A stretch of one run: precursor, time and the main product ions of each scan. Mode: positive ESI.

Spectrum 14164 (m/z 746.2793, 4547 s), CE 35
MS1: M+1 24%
* 263.1091,19
* 299.7736,14
* 376.1890,19
* 378.3364,23
* 389.9327,26
* 451.4512,27
* 455.4833,19
* 465.3424,14
* 484.3981,14
* 495.4992,16
* 505.5315,24
* 506.2051,20
* 531.6906,13
* 547.4702,19
* 548.3814,25
* 561.4929,31
* 569.5749,24
* 606.3432,25
* 611.8177,32
* 619.4697,23
* 624.2935,41
* 640.1045,13
* 654.3885,16
* 674.6852,21
* 684.6234,33
* 691.5884,16
* 692.7480,16
* 700.1464,14
* 702.4349,35
* 708.8177,26
* 710.0080,64
* 721.8484,14
* 727.3972,100
* 728.4649,94
* 736.2339,29
* 737.7132,19

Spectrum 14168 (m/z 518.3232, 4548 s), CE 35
* 184.0340,100
* 500.4317,67

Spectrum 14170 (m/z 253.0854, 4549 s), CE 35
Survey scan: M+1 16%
* 94.9379,3
* 106.9583,2
* 123.0398,2
* 129.0101,9
* 150.9582,100
* 151.9803,2
* 161.1161,3
* 167.1734,3
* 179.1176,3
* 182.9911,2
* 185.0233,3
* 197.1727,10
* 207.2358,2
* 208.9471,3
* 210.8201,7
* 217.1376,5
* 225.0693,12
* 232.0253,2
* 235.1518,20
* 238.0097,19

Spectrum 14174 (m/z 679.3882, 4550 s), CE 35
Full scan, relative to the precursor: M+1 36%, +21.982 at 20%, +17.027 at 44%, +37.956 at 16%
* 287.3384,10
* 321.3585,7
* 323.2758,7
* 341.3970,14
* 347.3212,6
* 367.1071,11
* 385.1697,38
* 398.7433,6
* 407.3862,9
* 413.2538,11
* 414.4479,11
* 435.4412,12
* 446.2843,7
* 453.3060,7
* 461.1023,6
* 485.2805,11
* 506.3738,23
* 507.4867,12
* 528.6791,7
* 535.0859,36
* 535.7727,41
* 537.4462,17
* 547.5818,13
* 549.4110,10
* 570.2640,7
* 597.8890,17
* 602.1477,9
* 619.1910,13
* 642.4703,10
* 643.3715,8
* 647.2329,9
* 647.9278,15
* 655.8954,22
* 660.5001,40
* 661.5154,100
* 670.9374,8

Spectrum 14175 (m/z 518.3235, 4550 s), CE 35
* 184.0042,100
* 500.4193,64

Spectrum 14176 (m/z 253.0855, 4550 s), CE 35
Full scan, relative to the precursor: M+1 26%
* 98.1175,2
* 103.0686,5
* 105.0689,2
* 119.0134,4
* 122.9204,5
* 129.0877,7
* 136.1533,2
* 151.0137,100
* 152.0524,7
* 157.1962,2
* 166.0801,2
* 167.0779,3
* 168.8784,3
* 175.1244,4
* 185.1651,5
* 189.1951,2
* 196.9423,5
* 206.1665,2
* 207.2167,3
* 209.1692,2
* 211.1156,3
* 217.0506,2
* 223.9656,3
* 225.1689,17
* 235.1145,29
* 238.1173,14

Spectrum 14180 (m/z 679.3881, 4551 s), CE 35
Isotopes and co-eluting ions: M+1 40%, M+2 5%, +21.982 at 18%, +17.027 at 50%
* 309.2253,10
* 349.4031,15
* 367.2006,10
* 385.2222,100
* 392.1080,12
* 413.2795,16
* 414.2277,22
* 447.3649,14
* 453.3152,9
* 460.5228,11
* 485.2496,10
* 487.4048,16
* 493.5483,11
* 503.9119,14
* 505.8403,68
* 506.6868,45
* 507.5208,23
* 535.2933,53
* 536.1924,14
* 553.5051,14
* 578.8533,20
* 587.5973,12
* 591.3242,11
* 596.2712,11
* 606.6332,25
* 621.6154,11
* 625.6461,25
* 635.4713,16
* 643.0317,10
* 647.2280,15
* 648.3599,9
* 650.2438,23
* 660.6657,64
* 661.4315,72
* 662.6429,38
* 664.8270,17

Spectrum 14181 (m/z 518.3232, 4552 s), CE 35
* 184.0144,100
* 500.3990,62

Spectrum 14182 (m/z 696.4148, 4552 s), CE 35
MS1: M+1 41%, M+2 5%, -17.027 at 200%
* 226.0554,9
* 267.0624,19
* 310.2595,12
* 340.0040,26
* 350.9048,33
* 383.2368,9
* 387.3685,14
* 422.9531,13
* 454.1649,23
* 460.5172,11
* 465.8126,13
* 478.7269,13
* 495.1339,11
* 499.4221,20
* 514.2359,10
* 516.7052,11
* 533.8367,16
* 535.6624,19
* 548.5056,9
* 552.5757,21
* 566.5472,13
* 567.9913,33
* 596.3976,12
* 602.5161,13
* 607.3335,11
* 622.3975,9
* 648.4904,11
* 652.4897,20
* 655.0665,14
* 659.7421,9
* 660.8412,14
* 668.4753,20
* 669.6116,8
* 677.6946,79
* 678.5513,100
* 679.3893,8

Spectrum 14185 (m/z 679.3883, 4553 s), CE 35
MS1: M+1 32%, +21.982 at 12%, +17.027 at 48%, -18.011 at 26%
* 316.1815,22
* 317.3473,20
* 321.2074,17
* 333.1360,17
* 351.3632,18
* 385.1255,17
* 394.9829,17
* 407.8805,17
* 413.6730,30
* 414.3119,18
* 434.9532,17
* 457.2214,19
* 461.2448,25
* 466.4319,38
* 484.4783,26
* 505.4594,40
* 506.3119,30
* 507.5807,48
* 520.3924,26
* 521.0319,38
* 535.4575,48
* 550.2355,19
* 554.5465,19
* 593.1238,24
* 609.5316,25
* 617.5916,22
* 620.5907,18
* 621.5566,18
* 633.3122,37
* 635.3365,36
* 647.5878,36
* 649.7060,26
* 651.5239,19
* 660.5557,53
* 661.3648,100
* 662.1857,29

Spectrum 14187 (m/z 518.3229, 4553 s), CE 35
* 184.0342,100
* 500.4946,66

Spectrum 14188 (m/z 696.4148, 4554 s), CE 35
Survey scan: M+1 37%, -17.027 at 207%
* 220.9230,8
* 248.1340,17
* 259.2758,10
* 287.0846,7
* 340.0697,15
* 385.3350,7
* 390.2802,11
* 395.8636,9
* 410.0104,15
* 411.2988,10
* 420.3549,8
* 466.3281,10
* 499.5217,11
* 510.4561,10
* 523.2927,9
* 527.7341,10
* 536.6321,16
* 537.4125,20
* 550.0293,12
* 552.6414,20
* 557.6273,8
* 559.3266,17
* 568.8132,12
* 579.3246,7
* 580.3320,8
* 593.4670,9
* 595.4021,9
* 615.7260,10
* 621.5940,14
* 631.1727,18
* 646.6998,18
* 650.3624,37
* 677.2050,17
* 678.3343,100
* 679.1078,18
* 679.9124,10

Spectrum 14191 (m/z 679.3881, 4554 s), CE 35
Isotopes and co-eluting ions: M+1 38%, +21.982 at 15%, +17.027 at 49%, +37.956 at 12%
* 227.2837,12
* 348.2889,15
* 355.3360,14
* 369.2946,20
* 370.1744,10
* 385.3121,43
* 403.1782,13
* 413.2763,19
* 414.2720,8
* 427.0255,11
* 439.1800,8
* 499.1654,12
* 505.3333,8
* 506.5084,46
* 507.3375,22
* 515.4575,17
* 535.7059,41
* 546.0997,23
* 549.4595,8
* 559.5378,9
* 560.7300,12
* 565.0159,9
* 589.7088,9
* 598.4791,9
* 600.7416,8
* 606.9940,9
* 616.2542,22
* 619.7266,15
* 621.3625,27
* 623.3879,8
* 633.8229,8
* 641.3762,10
* 643.4977,16
* 649.5848,8
* 660.4003,14
* 661.4208,100

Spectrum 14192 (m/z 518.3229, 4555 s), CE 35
* 184.0205,100
* 500.4119,68

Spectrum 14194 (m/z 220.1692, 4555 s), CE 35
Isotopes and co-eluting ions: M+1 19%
* 104.9889,25
* 121.9950,100

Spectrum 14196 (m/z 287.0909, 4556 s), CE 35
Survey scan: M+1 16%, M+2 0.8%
* 201.0093,2
* 202.1222,4
* 203.0239,100

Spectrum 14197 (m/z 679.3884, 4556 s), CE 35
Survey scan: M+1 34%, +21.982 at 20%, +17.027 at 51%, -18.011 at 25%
* 209.1411,6
* 288.2130,6
* 303.2217,8
* 317.3748,18
* 329.3127,6
* 367.1727,9
* 369.2042,25
* 377.4281,6
* 385.3470,10
* 392.3336,9
* 395.3752,11
* 414.3782,7
* 459.9944,10
* 461.3801,9
* 467.1049,9
* 474.8066,10
* 483.2298,10
* 500.0355,15
* 506.4916,9
* 508.4564,6
* 509.5717,7
* 518.9673,6
* 535.3558,14
* 547.6225,14
* 554.5586,6
* 561.2510,8
* 574.4123,6
* 575.2248,14
* 600.7764,6
* 604.7878,6
* 605.4879,6
* 623.9064,8
* 643.3395,6
* 647.4382,7
* 661.2906,100
* 669.6902,24

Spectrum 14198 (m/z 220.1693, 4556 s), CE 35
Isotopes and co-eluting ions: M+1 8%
* 104.9743,27
* 121.9704,100

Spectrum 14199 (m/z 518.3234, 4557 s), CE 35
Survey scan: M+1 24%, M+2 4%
* 184.1070,100
* 500.3890,67

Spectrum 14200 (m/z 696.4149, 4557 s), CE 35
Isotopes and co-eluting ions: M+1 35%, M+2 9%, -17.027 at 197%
* 223.9218,7
* 311.0442,8
* 340.1560,5
* 372.0558,6
* 379.3654,10
* 392.1509,5
* 395.0688,5
* 408.1487,9
* 440.3680,9
* 462.5410,6
* 463.5430,8
* 464.9996,8
* 472.4544,7
* 478.3231,7
* 504.2009,5
* 515.6235,11
* 520.3029,7
* 533.3352,5
* 543.3028,9
* 548.3101,10
* 552.1454,7
* 562.3390,10
* 564.6642,28
* 593.7278,10
* 610.6276,6
* 617.2114,6
* 643.7204,17
* 650.2481,13
* 660.4564,5
* 664.5599,14
* 666.5148,12
* 667.9756,5
* 669.1212,7
* 678.3268,100
* 679.4253,20
* 687.6553,10

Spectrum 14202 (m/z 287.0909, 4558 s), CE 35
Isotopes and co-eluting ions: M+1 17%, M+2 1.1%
* 201.0378,3
* 202.1880,5
* 203.0192,100

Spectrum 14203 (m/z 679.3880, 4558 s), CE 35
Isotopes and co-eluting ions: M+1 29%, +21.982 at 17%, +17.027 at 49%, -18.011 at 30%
* 271.0495,9
* 291.1707,7
* 293.7750,7
* 349.3606,9
* 351.0316,6
* 368.9108,11
* 371.3353,7
* 385.1819,20
* 397.3207,7
* 400.7686,12
* 410.4632,6
* 414.4666,25
* 419.4373,11
* 421.7087,7
* 450.0059,18
* 454.8200,9
* 460.7034,6
* 465.5496,15
* 505.5159,14
* 506.4308,10
* 507.0645,11
* 519.6050,10
* 523.2993,12
* 535.4537,11
* 549.1393,8
* 580.7899,15
* 597.6417,19
* 610.9175,7
* 619.6949,14
* 632.6208,6
* 635.4745,17
* 641.5007,9
* 647.6442,7
* 661.0033,100
* 661.8608,29
* 662.8825,12

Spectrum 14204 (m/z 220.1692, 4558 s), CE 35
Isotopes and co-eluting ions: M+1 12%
* 105.0000,24
* 121.9838,100

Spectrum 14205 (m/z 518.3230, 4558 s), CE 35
* 184.0819,100
* 500.4053,67

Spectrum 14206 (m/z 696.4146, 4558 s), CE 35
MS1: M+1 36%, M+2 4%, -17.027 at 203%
* 227.0378,11
* 298.8674,14
* 311.2430,9
* 339.9576,26
* 354.9450,13
* 363.7941,23
* 366.9966,11
* 394.1240,15
* 412.3873,10
* 422.2396,9
* 444.9515,14
* 465.3096,20
* 467.4481,14
* 482.4696,10
* 488.8715,9
* 497.2446,12
* 498.5557,10
* 509.4621,11
* 516.8178,35
* 542.5880,11
* 550.5870,30
* 552.7449,25
* 565.6151,17
* 572.4670,14
* 574.3408,13
* 578.4018,12
* 590.6333,30
* 609.3113,14
* 632.6523,26
* 646.7303,9
* 650.1428,9
* 651.5563,8
* 671.2485,21
* 677.6944,100
* 678.4636,62
* 679.1398,20

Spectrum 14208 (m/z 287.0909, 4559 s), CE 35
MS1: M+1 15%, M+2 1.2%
* 201.0468,3
* 202.1805,6
* 203.0128,100

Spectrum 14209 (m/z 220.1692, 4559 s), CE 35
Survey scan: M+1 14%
* 104.9744,25
* 121.9944,100

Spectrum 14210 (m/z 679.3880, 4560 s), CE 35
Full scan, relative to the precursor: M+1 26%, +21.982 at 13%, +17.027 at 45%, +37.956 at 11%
* 342.0380,14
* 349.0706,15
* 351.2329,35
* 359.6750,19
* 367.2820,20
* 369.2725,31
* 385.1798,23
* 413.3355,12
* 417.4188,11
* 425.4525,14
* 459.2100,13
* 477.5099,17
* 480.9505,14
* 491.3818,12
* 505.4189,14
* 506.5548,25
* 507.4097,54
* 508.6893,14
* 517.2028,45
* 521.2343,20
* 527.4352,14
* 535.4816,16
* 563.7949,23
* 567.1616,14
* 592.6279,13
* 601.6689,13
* 602.7538,33
* 614.9384,26
* 618.0674,15
* 622.6561,14
* 633.6463,24
* 637.9106,12
* 643.0726,24
* 661.0410,100
* 661.6529,79
* 669.9911,19

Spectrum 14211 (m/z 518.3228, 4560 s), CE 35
* 183.9933,100
* 500.4125,67

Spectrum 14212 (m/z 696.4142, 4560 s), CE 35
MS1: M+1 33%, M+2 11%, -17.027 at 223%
* 246.2879,13
* 279.8177,17
* 325.2511,35
* 347.1953,14
* 383.3578,13
* 386.3715,16
* 465.2929,30
* 515.5515,21
* 516.6762,40
* 540.7602,23
* 541.3777,25
* 551.7167,14
* 552.6573,12
* 558.5463,14
* 566.1053,20
* 571.4457,13
* 576.0759,23
* 581.8675,16
* 605.9616,15
* 607.4247,25
* 609.6669,15
* 612.2097,23
* 614.9145,37
* 636.5541,34
* 638.4650,29
* 644.0458,35
* 650.3585,17
* 651.8203,22
* 652.6250,17
* 659.7322,42
* 661.6492,37
* 672.3931,25
* 677.6003,100
* 678.3469,88
* 679.2530,53
* 680.1732,29

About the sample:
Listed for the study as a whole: Petroselinum crispum, blank sample
Instrument: LTQ-FT (Thermo Fisher Scientific)
Sample: treatment: cultivation shelf grown; tissue: shoot; cultivar: Paramount
Dataset: LC-MS analysis of parsley
Accession: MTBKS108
